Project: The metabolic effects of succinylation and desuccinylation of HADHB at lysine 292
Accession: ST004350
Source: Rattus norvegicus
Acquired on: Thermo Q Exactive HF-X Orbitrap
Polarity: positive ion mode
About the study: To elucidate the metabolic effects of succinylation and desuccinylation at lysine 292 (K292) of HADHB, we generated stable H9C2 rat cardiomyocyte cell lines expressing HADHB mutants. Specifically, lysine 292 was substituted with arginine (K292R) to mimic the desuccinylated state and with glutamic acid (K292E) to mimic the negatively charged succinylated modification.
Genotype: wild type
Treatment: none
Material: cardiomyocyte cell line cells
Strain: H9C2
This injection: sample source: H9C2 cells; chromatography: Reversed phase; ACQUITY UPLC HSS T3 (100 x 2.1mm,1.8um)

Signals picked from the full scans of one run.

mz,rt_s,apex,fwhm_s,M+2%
115.0756,69,9.0e6,11,-
85.0892,69,8.9e6,4,-
332.5626,69,5.1e6,4,-
163.1231,70,8.7e6,6,-
352.0555,70,8.1e6,5,-
159.0275,70,6.7e6,4,-
156.0766,70,6.5e6,21,-
109.0652,70,4.7e6,4,-
118.0653,71,1.1e7,4,-
124.0557,71,7.8e6,7,-
226.0445,71,6.2e6,7,-
245.0774,72,1.0e7,8,-
193.0681,72,1.0e7,8,-
387.0167,72,1.1e7,7,-
385.1275,72,9.4e6,7,-
140.1427,72,7.3e6,5,-
428.0363,72,4.8e6,4,-
240.7832,72,3.2e6,6,-
161.1277,73,1.0e7,4,-
132.0833,73,8.1e6,7,-
262.9061,73,7.5e6,4,-
92.1346,73,6.3e6,4,-
294.2275,73,5.9e6,9,-
135.0025,73,5.3e6,7,-
203.0525,73,4.9e6,7,-
283.0697,73,3.7e6,7,-
132.4994,74,6.9e6,8,-
131.7067,74,5.9e6,7,-
400.1820,74,3.2e6,7,-
307.0432,74,6.3e6,4,-
322.0533,75,8.4e6,8,-
230.0459,75,2.8e6,10,-
426.0367,76,2.8e6,6,-
190.0527,77,9.8e6,10,-
301.1417,77,9.7e6,33,-
217.0473,77,3.7e6,16,-
104.0533,77,3.4e6,3,-
114.0552,77,2.9e6,28,-
90.0920,77,1.7e6,12,-
93.6023,77,7.5e6,13,-
